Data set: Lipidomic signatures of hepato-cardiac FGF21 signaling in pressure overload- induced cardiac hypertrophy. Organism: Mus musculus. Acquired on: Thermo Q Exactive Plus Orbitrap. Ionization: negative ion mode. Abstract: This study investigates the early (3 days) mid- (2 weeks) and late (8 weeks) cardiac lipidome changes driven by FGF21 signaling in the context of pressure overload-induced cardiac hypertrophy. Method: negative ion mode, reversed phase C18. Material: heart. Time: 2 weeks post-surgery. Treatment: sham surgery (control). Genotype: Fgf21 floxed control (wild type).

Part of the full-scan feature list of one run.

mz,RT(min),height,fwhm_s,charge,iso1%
515.015,12.24,7.8e4,174,-,-
431.033,12.24,7.0e4,89,-,-
245.004,12.26,9.2e4,22,-,-
643.041,12.26,7.5e4,103,-,-
481.030,12.26,6.3e4,104,-,-
437.023,12.27,1.2e5,96,-,-
900.596,12.27,1.1e5,29,1,59
513.036,12.27,6.8e4,85,-,-
212.997,12.28,8.7e4,10,-,-
319.039,12.28,6.9e4,107,-,-
870.625,12.29,7.4e4,18,-,-
240.990,12.29,6.5e4,91,-,-
206.988,12.30,9.4e4,242,-,-
772.588,12.31,1.4e5,26,-,-
927.507,12.31,6.6e4,11,1,60
983.541,12.32,8.9e4,30,-,-
379.021,12.32,7.0e4,35,-,-
633.038,12.33,7.0e4,66,-,-
822.581,12.35,9.5e4,28,1,43
276.992,12.35,8.7e4,92,-,-
937.491,12.35,8.0e4,12,1,62
230.988,12.36,8.9e4,13,-,-
678.530,12.38,2.1e5,10,1,46
220.887,12.38,1.8e5,4,-,-
185.002,12.38,6.8e4,143,-,-
212.997,12.39,9.7e4,13,-,-
375.009,12.40,6.4e4,72,-,-
944.504,12.40,6.3e4,12,-,-
627.533,12.41,2.9e5,11,1,38
241.010,12.41,1.6e5,241,-,-
315.008,12.42,7.8e4,111,-,-
152.996,12.44,1.1e5,164,-,-
943.501,12.44,1.0e5,11,-,-
230.988,12.44,8.1e4,8,-,-
245.004,12.44,7.1e4,4,-,-
298.866,12.45,6.7e4,43,-,-
341.004,12.46,1.4e5,111,-,-
222.999,12.46,1.1e5,145,-,-
844.587,12.47,1.3e5,13,-,-
188.997,12.48,1.3e5,146,-,-
